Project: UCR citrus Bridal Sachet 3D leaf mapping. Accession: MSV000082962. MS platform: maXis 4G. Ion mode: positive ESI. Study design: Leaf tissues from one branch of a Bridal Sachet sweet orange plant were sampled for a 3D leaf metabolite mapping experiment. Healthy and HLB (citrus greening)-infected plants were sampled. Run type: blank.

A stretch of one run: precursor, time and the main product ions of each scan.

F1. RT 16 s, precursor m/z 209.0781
80.9468	12
149.0589	9
156.9750	12
209.0761	100

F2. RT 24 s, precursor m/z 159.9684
106.9424	8
113.9614	9
120.9831	10
131.9695	9
133.9519	10
136.9513	10
139.0647	11
141.9566	8
153.0038	13
159.9672	100

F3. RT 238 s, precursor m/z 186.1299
84.9530	9
122.9224	13
123.1175	13
124.0478	16
127.0919	16
146.9577	8
149.0942	9
159.0556	16
161.0628	12
163.1144	100
164.1144	11
166.9955	14
167.0398	12
173.0117	14
177.0342	16
179.0235	17
181.0949	14
181.1247	60
181.9497	15
182.1236	9
183.0771	22
186.1318	24

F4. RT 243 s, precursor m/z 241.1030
90.0613	9
133.0334	13
144.0030	11
155.1062	7
156.9892	13
169.1269	8
174.9931	6
179.0002	7
186.0052	5
192.9889	8
193.9973	6
197.1550	7
198.9935	11
211.0283	11
215.0279	5
222.0468	14
230.0136	6
231.9410	8
235.9592	10
241.1035	100

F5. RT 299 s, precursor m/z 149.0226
78.9716	10
89.0583	9
117.0726	9
120.9950	15
121.0329	9
122.0323	5
132.0053	9
149.0203	100

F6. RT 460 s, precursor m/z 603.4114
89.0602	16
121.0657	13
133.0846	55
165.0892	17
175.1020	13
177.1111	26
178.1190	9
221.1406	20
233.1986	28
253.1537	11
277.2161	26
278.2177	12
309.1909	10
321.2028	13
321.2462	27
359.1914	10
385.2136	8
403.2269	8
491.2797	30
539.2958	9
560.3863	8
603.4164	100

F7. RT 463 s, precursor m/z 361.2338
105.0316	53
284.8714	70
321.8826	28
343.1176	43
358.6879	100
359.2027	34

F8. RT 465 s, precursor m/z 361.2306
304.9570	8
341.0049	6
354.8893	7
359.1440	5
359.2151	10
359.2545	13
361.2342	100

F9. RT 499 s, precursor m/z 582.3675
127.0311	6
131.0543	6
170.0951	4
215.0913	3
219.0802	3
227.1168	5
232.0925	3
271.1459	3
287.1455	3
309.9121	4
324.2547	3
347.1693	3
348.1703	4
353.8825	5
376.1974	3
438.8728	3
494.1273	3
509.2838	4
571.8373	3
573.0435	3
579.4076	7
582.3678	100

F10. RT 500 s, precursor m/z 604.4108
87.0414	5
89.0516	5
121.0645	8
133.0827	11
149.0936	4
150.0580	4
165.0903	5
177.1141	8
178.1143	3
188.0995	3
211.1237	3
222.8786	3
233.1945	7
261.2145	3
277.2176	7
293.1640	3
296.1273	3
463.0690	3
491.2754	6
509.9783	3
559.3816	3
604.4077	100

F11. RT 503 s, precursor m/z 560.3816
89.0565	11
119.0488	6
121.0635	11
131.0818	5
133.0901	9
147.0783	6
177.1123	12
217.0084	7
233.1907	20
277.2137	30
278.2289	6
322.2501	6
338.8127	6
372.8989	7
374.8038	8
392.8345	7
447.2327	6
447.2635	8
515.3596	6
553.3716	6
555.8173	6
560.3840	100

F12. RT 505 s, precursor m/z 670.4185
127.0373	4
127.0571	4
135.0889	3
141.0511	4
146.0692	3
171.0611	5
183.0926	5
184.1096	3
199.0981	3
199.1276	4
222.8961	3
231.1185	4
232.0897	3
243.1184	6
262.1000	3
271.1609	3
332.1707	3
391.2009	3
435.2180	4
494.3181	3
597.3193	5
670.4185	100

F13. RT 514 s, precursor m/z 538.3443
124.0812	4
155.0682	5
171.0657	2
186.0789	4
188.0549	3
201.0695	2
227.1182	6
321.0137	5
331.1533	2
392.0022	3
433.8514	2
441.1529	2
453.3275	3
465.2505	2
498.2334	3
520.0023	2
529.0414	2
533.1935	2
535.3241	2
535.3986	2
536.1292	3
538.3401	100

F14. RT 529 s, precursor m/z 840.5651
89.0584	32
91.0352	7
133.0829	25
135.0743	7
147.0789	7
159.1114	7
165.0901	7
177.1264	7
233.1893	19
299.1913	9
321.2444	12
595.3395	7
607.7910	10
634.9046	9
649.3858	7
697.7332	7
727.6902	9
733.3967	8
779.8188	7
823.5243	10
824.5505	8
840.5618	100

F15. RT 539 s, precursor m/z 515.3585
99.0382	14
107.0554	8
121.0681	21
133.0894	11
149.0965	11
177.1109	22
233.1904	21
234.2025	12
277.2143	15
278.2206	8
365.2573	8
392.8164	10
403.2268	45
427.2678	9
431.0020	8
469.7837	11
471.3372	10
494.0084	9
505.7950	8
508.8451	13
511.3396	13
515.3617	100

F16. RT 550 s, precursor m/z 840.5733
87.0437	12
89.0573	39
117.0882	12
121.0627	10
133.0867	14
145.9565	8
163.1077	9
164.1122	10
175.0908	9
177.0583	15
177.0906	11
231.1779	11
233.1818	24
277.2181	10
278.2236	11
282.8856	8
305.2474	15
335.9147	10
450.8405	9
509.7840	9
787.6525	13
840.5679	100

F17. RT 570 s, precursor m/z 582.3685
83.0832	3
182.9788	3
183.0910	4
184.0922	3
188.0654	4
189.0874	4
215.0844	3
216.1005	5
236.1345	3
243.1190	3
259.2579	5
331.1717	7
331.2467	3
348.1657	3
469.2395	4
491.9300	3
509.2656	5
525.2628	3
542.5876	3
562.8743	3
579.4250	3
582.3669	100

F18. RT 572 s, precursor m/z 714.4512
93.0663	4
134.0920	5
169.0807	5
199.0922	4
215.1046	5
227.1292	7
231.0857	8
232.0942	5
234.1996	4
235.1875	5
262.1064	5
276.1190	5
284.9214	5
287.1385	9
331.1673	5
436.2250	5
437.1086	4
463.2413	5
617.9913	4
711.4973	5
712.4785	4
714.4511	100

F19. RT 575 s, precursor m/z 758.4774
117.0921	5
199.0941	10
218.9274	3
232.0815	3
243.1300	7
257.1307	3
262.0959	3
287.1340	6
315.1721	5
388.8315	3
419.2093	5
435.2179	6
463.2451	6
626.8514	4
645.3364	5
685.3768	7
701.1034	3
754.5104	11
754.5535	7
755.5321	8
756.5114	5
758.4758	100

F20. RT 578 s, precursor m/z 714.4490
99.9839	3
155.0705	3
171.0630	3
216.0674	4
227.1284	3
233.1901	3
243.1230	4
271.1557	6
287.1605	6
297.8846	4
303.1419	4
331.1598	6
350.1765	3
375.2063	5
391.1808	5
419.2148	3
435.1964	3
463.2510	4
481.2638	3
652.8654	3
711.4995	5
714.4473	100

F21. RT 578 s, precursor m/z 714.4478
133.0845	4
171.0599	4
199.0967	5
215.0875	4
227.1254	7
234.1948	3
246.1047	4
287.1439	7
331.1639	5
331.6977	4
375.1941	4
435.2157	8
478.2787	4
479.2458	11
544.8804	5
601.3226	4
641.3529	13
694.4686	4
705.8145	4
710.8303	4
711.4938	8
714.4556	100

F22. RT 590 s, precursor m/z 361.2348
222.1552	10
226.9563	9
270.0133	7
303.1406	10
303.8350	7
311.0571	6
318.9771	6
351.1765	6
359.2335	4
361.2314	100

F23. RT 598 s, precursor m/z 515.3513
133.0838	21
165.0874	46
177.1074	33
222.1452	14
277.2122	16
301.1483	16
307.2240	15
315.1697	15
321.2302	14
321.2602	25
324.2299	17
345.7428	14
377.0034	14
384.2354	16
403.2289	100
404.2316	19
408.2049	14
411.2355	14
440.7971	21
508.8261	20
509.3459	19
512.2997	17

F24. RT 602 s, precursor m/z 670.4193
155.0744	2
215.0883	2
240.1417	2
243.1144	2
269.0010	3
287.1401	2
331.1718	5
350.1548	3
419.2321	2
433.2010	2
435.2267	3
558.2913	3
575.4963	2
625.3838	4
649.6924	2
650.4489	4
664.4572	8
666.4599	5
666.5645	2
667.4711	4
668.4194	2
670.4229	100

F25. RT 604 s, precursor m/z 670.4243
89.0484	4
121.0616	4
133.0567	3
149.1024	4
171.0687	4
172.0706	3
200.0967	3
215.0945	3
244.1255	4
259.1144	4
262.0809	4
317.7077	4
331.1689	6
399.8281	3
419.2282	3
420.2312	3
503.7171	3
597.3241	4
598.3202	4
667.4649	13
668.4791	4
670.4222	100

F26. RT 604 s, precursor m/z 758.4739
127.0366	4
142.0575	4
233.1805	7
234.1963	9
243.1262	6
259.1101	4
262.0920	4
303.1359	3
375.1919	4
435.2174	3
479.2464	7
504.8471	4
643.6765	4
647.8187	5
669.4264	4
670.4633	4
740.9108	4
741.6311	4
754.5117	11
756.3840	4
756.5237	4
758.4735	100

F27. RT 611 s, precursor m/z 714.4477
87.0452	3
123.0411	3
133.0904	2
152.9666	3
166.1114	3
185.0749	3
215.0869	4
243.1299	2
262.1078	3
271.1510	4
287.8654	3
308.1538	2
347.1747	2
375.1994	6
391.1877	2
435.1950	2
463.2674	3
479.2390	4
641.3449	5
710.5120	7
711.4898	8
714.4479	100

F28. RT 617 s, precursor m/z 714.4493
184.8881	3
199.0950	3
200.0917	3
202.0843	4
215.0946	3
216.0956	4
272.1465	3
287.1461	5
289.1292	4
290.1391	5
349.8757	4
365.2901	3
375.2021	6
397.2243	3
419.2310	4
448.2635	3
463.2489	5
674.4421	3
710.4905	3
711.4142	8
711.4932	4
714.4501	100

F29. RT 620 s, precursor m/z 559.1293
133.0835	6
221.1341	3
223.0630	5
224.0590	4
225.0393	4
225.0597	7
226.0474	3
227.0338	8
229.0180	3
277.2125	3
301.0586	7
355.0680	4
357.0633	15
358.0947	3
371.0997	9
372.1000	7
373.0983	17
374.0978	7
447.2602	5
449.2668	3
471.3206	3
559.1277	100

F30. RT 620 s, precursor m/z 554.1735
207.0308	6
223.0621	37
224.0580	6
225.0432	32
226.0464	11
227.0294	11
267.0034	8
281.0479	14
283.0287	11
285.0053	30
297.0818	14
299.0588	43
300.0573	15
355.0697	33
356.0687	10
357.0650	9
359.0286	6
371.0989	100
372.1042	14
373.1013	5
374.0961	8
551.3266	5

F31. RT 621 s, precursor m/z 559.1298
133.0841	11
178.1114	9
223.0603	11
225.0479	6
226.0498	8
227.0385	12
233.1904	14
265.1681	6
277.2219	8
283.0316	8
284.9812	7
300.0599	11
301.0592	7
301.1573	7
355.0660	8
357.0543	9
371.1025	13
372.0971	9
373.0966	16
374.1026	12
375.0985	7
559.1304	100

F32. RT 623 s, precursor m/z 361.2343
90.9569	12
133.0911	15
337.8765	9
340.9911	5
359.3232	11
361.2318	100

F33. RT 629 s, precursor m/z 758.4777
127.0391	4
155.0660	4
169.0344	2
218.0750	5
229.1092	3
244.0369	3
244.1192	4
278.2323	2
314.8108	3
331.1786	6
347.1652	4
419.2237	3
421.2353	3
479.2438	4
483.1785	3
507.2932	5
739.4937	4
742.8051	3
754.4809	4
755.5079	7
756.4711	3
758.4775	100

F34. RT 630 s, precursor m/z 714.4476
89.0576	4
151.0699	2
177.1160	3
199.0921	4
219.1255	2
226.8993	3
243.1130	4
271.1567	3
287.1479	2
347.1699	2
388.8853	2
435.2207	3
479.2421	2
608.4668	2
641.3912	3
642.3405	2
710.5125	3
711.4802	5
712.0848	2
712.4082	2
712.6542	3
714.4473	100

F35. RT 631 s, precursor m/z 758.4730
119.0893	5
171.0640	4
213.1263	3
229.0991	3
287.1456	7
324.1857	3
331.1581	4
347.1510	3
391.1931	9
464.2563	4
479.2412	3
507.2852	3
508.6909	4
523.2728	4
551.3051	3
686.3807	3
718.7409	4
737.4608	5
737.4974	5
754.5232	12
755.5285	9
758.4721	100

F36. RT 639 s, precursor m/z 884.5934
89.0581	26
133.0867	17
165.0936	12
167.0991	12
175.0919	18
231.1694	14
233.1886	47
277.1607	10
277.2173	27
279.2180	13
344.8174	9
392.1970	9
392.9408	9
403.2298	10
454.7489	9
713.4436	11
713.4620	9
713.5054	13
757.4611	17
808.4824	9
826.9514	12
884.5991	100

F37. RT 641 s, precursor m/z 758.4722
127.0222	6
133.0817	3
141.0482	3
159.9256	2
171.0593	3
188.0776	5
216.0938	7
233.0997	2
254.1356	2
287.1434	3
301.1674	3
332.1754	3
391.1854	3
463.2607	3
523.2700	5
662.4277	4
685.3746	3
686.3846	5
687.3643	3
754.5165	8
755.5349	4
758.4720	100

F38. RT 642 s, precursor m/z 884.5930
117.0884	8
119.0478	13
121.0611	12
133.0928	12
135.0832	10
136.0873	13
145.0642	13
231.1989	8
233.1918	30
234.1976	9
256.9945	7
279.2151	7
325.8939	9
352.8656	8
393.1739	7
463.2395	10
485.2926	10
816.9578	7
844.9087	7
867.5588	21
881.7067	10
884.5887	100

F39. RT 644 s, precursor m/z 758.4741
89.0590	3
143.0624	2
165.0880	2
215.0963	7
227.1244	3
243.1213	5
264.0882	3
279.2228	3
303.1384	3
306.1286	3
435.2180	5
479.2503	3
507.2752	2
523.2650	4
600.8479	2
685.3685	3
686.3713	4
711.4294	2
737.4861	3
754.5244	7
755.5056	3
758.4712	100

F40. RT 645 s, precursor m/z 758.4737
171.0682	3
177.1096	3
184.1087	4
199.0908	5
199.9894	3
214.1135	4
233.1915	4
271.1545	7
315.1942	4
321.2408	4
419.2293	3
435.2173	6
507.2747	4
523.2690	5
552.7237	3
599.3351	3
685.4295	4
686.3782	3
754.5259	7
755.5118	6
756.5340	4
758.4762	100

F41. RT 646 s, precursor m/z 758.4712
121.0669	3
142.0598	2
173.0652	2
183.1078	3
216.0975	3
219.0739	2
229.1006	3
243.1198	3
303.1432	3
315.1540	4
331.1661	4
332.1724	3
332.2062	3
359.2372	3
435.2186	3
479.2426	4
488.9500	3
523.2724	4
685.3745	4
754.5360	7
755.5386	3
758.4752	100

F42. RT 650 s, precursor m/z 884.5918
89.0568	14
133.0901	17
147.0776	10
183.1004	8
209.1143	8
215.0470	8
233.1904	13
234.1923	6
245.0943	7
265.1546	7
277.2123	15
353.9818	6
365.2776	8
451.3577	7
498.3476	6
601.7737	16
605.8312	7
713.4554	7
748.5930	6
844.0356	6
868.5889	8
884.6000	100

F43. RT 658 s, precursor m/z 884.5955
87.0389	9
89.0645	10
121.0662	15
127.0331	9
131.0611	16
133.0866	43
177.1250	9
207.1345	8
233.1839	12
270.1307	12
277.2252	16
323.9232	8
361.2436	11
404.8638	8
505.7287	10
518.0167	9
526.8224	12
568.3005	9
616.6778	9
644.1169	9
867.5853	14
884.6036	100

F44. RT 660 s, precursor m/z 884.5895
87.0416	18
89.0605	27
90.0590	9
103.0554	13
133.0851	18
173.1272	9
175.0935	10
177.1105	18
233.1864	26
247.1904	8
259.2022	13
277.2175	32
287.1457	8
298.1696	8
411.1767	17
448.7066	7
589.7587	9
709.3086	8
818.4952	8
867.5303	13
867.5835	15
884.5943	100

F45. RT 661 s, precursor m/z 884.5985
89.0611	33
117.0678	8
121.0634	8
131.0640	10
133.0887	14
147.0805	19
165.0897	24
177.1139	9
189.0599	11
211.1307	8
216.0995	8
233.1923	13
259.2211	15
277.2175	29
321.2435	8
448.8125	14
456.7896	8
574.0438	11
705.5886	9
713.4779	13
714.4585	13
884.5986	100

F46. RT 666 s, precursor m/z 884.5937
87.0451	7
89.0563	8
113.0568	8
133.0507	7
133.0837	25
147.0785	9
149.0941	8
165.0960	9
182.8895	6
215.0842	7
246.9120	8
265.1717	17
277.2141	35
287.1915	9
305.1054	8
347.1630	6
371.2325	9
419.2389	12
718.9311	7
867.5861	25
868.5663	15
884.5938	100

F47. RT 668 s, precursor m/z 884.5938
89.0600	16
117.0931	9
121.0605	13
133.0849	16
147.0379	10
147.0810	7
165.0918	13
165.1102	11
177.1140	11
177.1452	7
194.1217	7
233.1856	23
234.1902	9
277.2014	12
299.2017	10
303.1413	10
424.7257	8
565.6423	7
713.4473	7
757.4762	8
868.5615	10
884.5936	100

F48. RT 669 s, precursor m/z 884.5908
89.0581	8
90.0641	8
147.0786	11
164.1154	5
165.1706	5
177.1195	5
218.1727	7
221.1332	5
253.1576	6
265.9633	8
275.2073	5
277.2160	6
404.7433	5
446.7321	7
555.1042	6
669.4204	6
713.4351	7
791.4739	6
849.5398	6
867.5490	11
868.5876	5
884.5931	100

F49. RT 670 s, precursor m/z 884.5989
89.0559	9
118.9679	7
121.0653	7
122.0661	6
133.0864	7
140.0660	9
141.0570	7
177.1068	6
191.1035	6
193.1204	6
204.9787	6
217.1702	10
233.1852	23
277.2156	21
278.2258	7
463.2542	10
551.3099	7
713.4659	6
846.4830	7
867.4113	8
867.5294	6
884.5944	100

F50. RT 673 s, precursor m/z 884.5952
87.0421	11
89.0570	9
103.0478	4
121.0652	4
133.0906	10
147.0769	4
173.1001	7
177.1110	10
199.1036	4
260.1194	4
277.2130	12
507.2786	6
557.7685	4
614.6971	4
713.4321	5
714.4286	3
723.2930	3
752.9000	4
845.5507	4
862.4825	4
881.3355	5
884.5968	100

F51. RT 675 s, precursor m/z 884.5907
87.0434	17
89.0553	13
117.0910	8
133.0839	15
135.1156	12
175.0942	8
177.0998	19
210.1231	9
226.9520	9
233.1898	24
259.2067	9
277.2074	32
278.2089	10
321.2409	23
552.3138	10
625.3329	9
653.5391	9
656.6509	11
713.4551	10
867.5738	13
868.5488	12
884.5934	100

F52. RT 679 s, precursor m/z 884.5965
87.0432	6
89.0600	7
121.0588	6
133.0853	5
133.1057	4
157.0870	3
165.0927	8
167.1027	4
168.1114	3
177.1091	6
233.1910	7
277.2206	6
278.2073	3
321.2371	4
361.2358	4
412.7453	3
714.4407	4
864.1063	3
867.5779	8
868.5795	7
869.5428	5
884.5984	100

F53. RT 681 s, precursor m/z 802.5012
90.0628	4
133.0876	4
199.0977	4
215.0827	3
256.9663	3
259.1149	4
260.2009	4
271.0951	3
375.1938	7
452.9925	3
464.2432	4
479.2512	4
566.3334	3
583.3119	4
615.3013	3
729.4031	10
762.4286	3
781.4977	4
798.5457	14
799.3366	3
799.5508	8
802.4980	100

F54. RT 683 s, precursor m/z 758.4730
119.0864	2
125.0596	3
133.0825	3
199.0935	4
233.1991	2
271.1527	4
278.2197	4
284.8290	3
287.1491	5
301.1615	3
331.1678	4
359.2007	2
419.2251	3
435.2264	3
436.2198	2
523.2748	4
543.3198	2
687.3765	2
754.4907	3
754.5647	2
755.4962	3
758.4755	100

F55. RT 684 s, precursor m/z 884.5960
89.0567	6
133.0856	16
179.1095	7
198.9733	5
211.1316	5
217.0596	6
233.1923	40
257.1406	5
277.2140	19
283.1782	5
389.8287	6
391.8507	5
416.7832	5
508.9860	5
567.2909	7
713.3640	5
713.4533	21
727.7217	7
757.5012	5
867.5803	9
882.4862	5
884.5942	100

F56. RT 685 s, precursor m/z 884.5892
87.0413	13
89.0623	17
121.0619	9
132.0553	13
133.0812	13
147.0791	9
177.1027	8
191.0399	9
216.0884	10
233.1882	20
266.1525	8
277.2172	31
307.1244	8
443.8713	10
540.6255	9
691.3893	9
713.4489	34
716.5983	9
867.5625	19
867.6177	16
868.5687	11
884.5909	100

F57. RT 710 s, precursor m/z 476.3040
89.0558	64
121.0634	67
133.0851	53
144.0691	50
147.0795	59
189.0680	52
199.0545	43
243.1478	50
277.2204	59
278.2141	64
289.6917	67
306.8925	48
312.7530	48
408.2223	50
411.2245	91
411.7315	100
439.2558	47
451.2235	40
459.2747	41
465.3116	86
467.3039	60
467.8100	40

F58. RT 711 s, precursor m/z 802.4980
121.0650	2
179.1233	2
213.1660	2
215.0880	4
222.1319	2
233.1858	3
284.2352	4
316.1762	2
355.2198	2
375.2077	2
391.2123	3
437.2469	2
458.8235	3
463.2360	2
491.2896	2
551.3120	3
567.2906	4
731.3744	2
781.5172	4
798.5407	7
799.5471	5
802.4991	100

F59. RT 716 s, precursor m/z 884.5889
89.0568	13
121.0659	15
133.0863	23
133.1049	12
149.0992	18
150.0611	15
165.0886	15
179.1046	18
211.1339	19
233.1870	37
234.2014	11
263.2032	10
277.2153	23
320.2408	11
653.3777	13
713.4225	25
714.4579	13
757.4631	16
867.5859	17
868.5664	10
882.6223	24
884.5969	100

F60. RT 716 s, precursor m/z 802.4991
89.0569	5
127.0326	3
155.0700	3
216.0900	4
231.1694	3
243.1203	5
277.2245	4
278.2350	5
301.1569	3
321.2577	3
331.1756	5
375.2013	3
419.2189	5
479.2405	4
497.0140	3
524.7267	3
709.6782	3
729.4009	3
798.5613	4
799.4515	4
799.5418	4
802.4937	100

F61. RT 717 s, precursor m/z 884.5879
89.0589	23
133.0797	24
134.0880	8
148.0777	8
149.1015	10
177.1231	17
179.1017	8
189.1263	9
233.1900	23
234.1906	11
257.1374	11
263.9484	8
271.1494	10
277.2133	38
322.2488	8
354.2680	8
359.2006	10
713.4308	25
714.4365	11
867.5170	8
882.6309	18
884.5851	100

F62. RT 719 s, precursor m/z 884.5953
89.0551	15
133.0815	16
135.0820	9
147.0839	7
149.0949	10
175.0955	16
177.1232	10
191.0726	8
233.1932	14
277.2187	13
278.2154	10
331.9342	7
581.3497	8
609.3196	8
642.2675	7
667.4333	9
705.8492	6
713.4407	31
714.4421	23
867.5745	9
882.6315	8
884.5892	100

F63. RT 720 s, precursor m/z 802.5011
117.0524	3
141.0512	3
155.0682	3
192.1108	3
229.1060	3
271.1464	3
278.2166	3
375.2072	3
450.2974	3
463.2527	4
488.8311	3
559.2668	3
567.3124	4
669.4266	5
695.2507	3
729.3984	7
763.3605	3
781.5118	4
798.5555	10
799.4794	3
799.5512	3
802.4973	100
